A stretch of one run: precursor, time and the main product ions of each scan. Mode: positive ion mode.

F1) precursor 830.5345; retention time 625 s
strong (>30%): 184.073 305.247 361.274 689.514 690.517
medium (5-30%): 185.076 306.251 362.278 379.286 385.275 691.520 828.556

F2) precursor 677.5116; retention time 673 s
strong (>30%): 184.073 677.511
weak (<5%): 185.076

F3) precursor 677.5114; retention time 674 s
strong (>30%): 184.073 677.511
weak (<5%): 185.076

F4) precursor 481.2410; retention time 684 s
strong (>30%): 85.029 123.042 237.108 481.242
medium (5-30%): 121.061 123.079 137.056 163.073 177.089 179.065 181.083 193.085 195.098 197.076 207.096 209.077 221.117 235.129 249.108 251.123 253.105 265.103 277.137 293.137 293.169 295.150 351.176 479.261

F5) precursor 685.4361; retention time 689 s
strong (>30%): 685.436
weak (<5%): 123.041 137.057 184.071 193.084 195.099 197.075 211.093 223.092 235.127 237.109 251.127 253.104 265.102 293.135 295.145 311.150 323.142 325.160 329.157 351.179 367.174 369.187 381.192 385.180 397.178 682.539 683.551

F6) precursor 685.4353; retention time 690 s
strong (>30%): 685.435
weak (<5%): 123.041 137.057 181.082 184.072 193.083 197.077 237.111 307.152 369.190 381.184 385.181 682.540 683.546 683.593

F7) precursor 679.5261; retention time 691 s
strong (>30%): 679.526
medium (5-30%): 184.073 495.268 551.325
weak (<5%): 123.041 185.077 186.080 237.110 323.147 421.230 439.204 496.270 552.334 607.389 608.395 663.456 664.457 677.427 677.497

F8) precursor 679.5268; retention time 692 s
strong (>30%): 679.526
medium (5-30%): 184.072 495.266 551.327
weak (<5%): 123.040 185.076 195.099 209.078 237.109 295.153 381.189 439.202 496.271 552.334 607.388 608.391 609.401 663.453 664.456

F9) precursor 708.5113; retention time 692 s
strong (>30%): 495.265 551.327 552.332 607.387 608.393 663.452 664.453 705.541 706.548
medium (5-30%): 123.042 137.058 181.083 184.072 193.083 197.077 237.110 251.127 293.138 329.155 367.172 367.210 369.190 439.203 496.269 497.272 553.334 665.461 708.508

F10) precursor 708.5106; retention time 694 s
strong (>30%): 495.266 551.327 607.391 663.453 705.543 706.547
medium (5-30%): 184.072 223.094 237.110 267.122 323.147 439.201 496.269 552.331 608.394 609.390 664.459 665.457 708.519
weak (<5%): 179.067 181.080 209.078 295.154 440.207 497.264 553.335

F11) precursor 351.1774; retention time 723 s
strong (>30%): 235.094 293.136 349.196 351.175
medium (5-30%): 123.041 163.073 175.114 179.067 179.103 181.084 193.081 194.084 209.079 219.098 221.117 223.094 233.114 235.132 237.111 263.125 265.140 291.119 291.155 291.234 294.137 295.112 295.154 349.161

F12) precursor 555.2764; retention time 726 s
strong (>30%): 123.041 137.058 181.083 193.083 195.099 209.078 221.114 235.131 237.109 251.125 253.105 267.120 295.150 307.152 311.145 551.632 552.636 553.288
medium (5-30%): 179.068 179.106 197.076 211.094 223.096 293.136 293.171 309.163 351.174 555.283

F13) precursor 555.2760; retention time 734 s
strong (>30%): 123.041 137.056 181.084 193.081 209.075 237.109 295.150 552.637
medium (5-30%): 177.090 179.069 179.105 195.096 197.080 221.114 223.093 235.132 251.091 251.124 253.105 255.120 265.104 267.116 295.114 309.167 311.145 351.175 553.274 555.273

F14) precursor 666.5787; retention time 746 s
strong (>30%): 666.578
medium (5-30%): 123.041 137.057 193.082 209.076 237.109 295.154 323.146
weak (<5%): 177.089 179.068 181.082 195.098 211.092 223.093 235.128 251.122 295.117 307.149 311.145 311.295 325.160 329.155 341.156 351.180 365.198 367.171 379.178 381.187

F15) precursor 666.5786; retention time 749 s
strong (>30%): 666.579
medium (5-30%): 123.042 137.057 153.051 165.053 179.069 181.084 193.083 195.099 197.076 209.077 223.091 237.110 255.120 279.116 293.137 295.153 307.150 311.144 311.294 323.146 325.159 341.154 353.159 365.193 367.170 369.190 381.187

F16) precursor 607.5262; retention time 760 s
strong (>30%): 607.526
medium (5-30%): 123.041 137.056 179.066 193.083 197.078 237.109 295.150 323.146
weak (<5%): 181.084 195.097 209.079 211.095 235.127 251.124 253.103 293.133 293.171 305.135 307.150 309.132 311.147 325.162 337.161 351.176 365.192 605.373 605.410

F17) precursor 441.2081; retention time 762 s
strong (>30%): 123.041 177.089 179.069 181.083 193.083 195.098 197.076 209.077 237.110 251.127 311.145
medium (5-30%): 121.062 137.057 163.072 165.051 179.103 223.094 235.129 249.107 253.104 255.118 265.105 267.119 283.117 293.136 295.154 439.228 441.213

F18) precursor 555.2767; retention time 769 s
strong (>30%): 123.042 179.067 181.083 193.083 195.100 197.078 209.079 235.130 237.109 251.125 295.152 311.147 552.635 553.297
medium (5-30%): 137.057 177.087 211.095 221.116 253.102 255.119 267.122 277.142 295.117 307.155 309.129 309.167 323.146 555.281

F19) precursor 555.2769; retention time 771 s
strong (>30%): 123.041 137.057 179.067 181.083 195.097 197.080 209.078 237.108 251.125 253.103 295.150 311.145 552.634 553.294 555.279
medium (5-30%): 165.052 183.061 193.085 221.115 223.094 235.127 249.109 265.104 295.116 307.148 309.133 313.162 425.212

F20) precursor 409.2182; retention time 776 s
strong (>30%): 123.040 179.067 193.083 209.076 223.094 237.110 351.178 407.204 407.239 409.217
medium (5-30%): 121.062 137.057 163.073 177.088 179.103 181.081 195.099 221.116 233.114 235.130 251.126 267.120 277.140 281.132 291.158 293.136 295.149 349.165

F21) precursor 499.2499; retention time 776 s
strong (>30%): 123.041 137.056 179.066 181.083 193.083 195.098 209.078 237.108 253.104 295.152
medium (5-30%): 121.062 177.089 197.078 207.100 223.092 235.128 249.108 251.087 251.126 255.120 267.120 277.140 307.150 309.163 367.169 369.190 497.234 499.251

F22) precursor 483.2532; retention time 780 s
strong (>30%): 123.041 179.067 181.082 195.099 209.078 223.094 237.109 295.150 481.269
medium (5-30%): 137.056 163.072 177.089 193.085 197.079 205.083 221.115 235.129 249.109 251.130 253.102 253.140 267.120 277.140 279.118 293.136 293.170 351.177 483.256

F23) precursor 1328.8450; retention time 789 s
strong (>30%): 184.073 878.570 900.553
medium (5-30%): 185.077 717.486 718.489 841.479 842.482 879.574 880.578 901.556 902.560
weak (<5%): 146.982

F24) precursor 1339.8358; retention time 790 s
strong (>30%): 717.487 841.479 900.552 901.556
medium (5-30%): 146.981 718.490 842.483 843.487 902.560
weak (<5%): 86.096 719.492

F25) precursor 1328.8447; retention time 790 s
strong (>30%): 184.073 878.571 900.553 901.555
medium (5-30%): 146.982 717.485 718.489 841.477 842.482 879.574 880.576 902.559
weak (<5%): 185.076

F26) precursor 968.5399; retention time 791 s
strong (>30%): 717.487 718.489 841.479 900.552 901.556
medium (5-30%): 146.982 184.073 695.502 719.492 842.483 843.482 902.559
weak (<5%): 86.096

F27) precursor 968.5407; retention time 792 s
strong (>30%): 184.074 550.330 717.487 900.553 901.558
medium (5-30%): 86.096 146.982 275.969 277.967 293.982 551.332 606.249 695.508 718.489 719.490 841.481 842.488 902.562 934.492
weak (<5%): 552.342 639.234 696.508

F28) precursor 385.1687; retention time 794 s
strong (>30%): 184.073 256.003
medium (5-30%): 86.097 124.999 140.982 154.996 167.002 185.078 196.928 214.939 237.992 258.007 264.269 272.990
weak (<5%): 104.107 142.982 189.004 191.002 240.009 356.225 365.235

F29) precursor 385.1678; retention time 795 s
strong (>30%): 184.074 237.995 256.004
medium (5-30%): 79.055 81.067 86.095 95.086 109.065 123.042 123.081 124.999 157.021 178.976 183.061 190.875 196.928 211.979 213.020 214.943 255.004 257.005 262.252 264.271 265.271 274.014 341.180 356.231 367.195

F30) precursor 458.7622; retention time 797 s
strong (>30%): 367.194
medium (5-30%): 86.097 124.999 163.015 368.198
weak (<5%): 162.947 184.073

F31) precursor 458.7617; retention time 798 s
strong (>30%): 367.194
medium (5-30%): 86.097 124.999 163.015 184.073 230.890 368.198 385.207
weak (<5%): 117.073 166.062

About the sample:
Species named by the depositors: Homo sapiens
MS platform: maXis
Preparation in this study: Ethanol extraction of food, fecal and plasma samples; C18 reversed-phase UHPLC, positive polarity, Bruker maXis Impact qTOF LC-MS/MS.
Material: anchovies
Extract: ethanol
Method: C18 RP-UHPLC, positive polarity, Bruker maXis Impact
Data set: CIAO C18-LC-MS/MS Positive Polarity
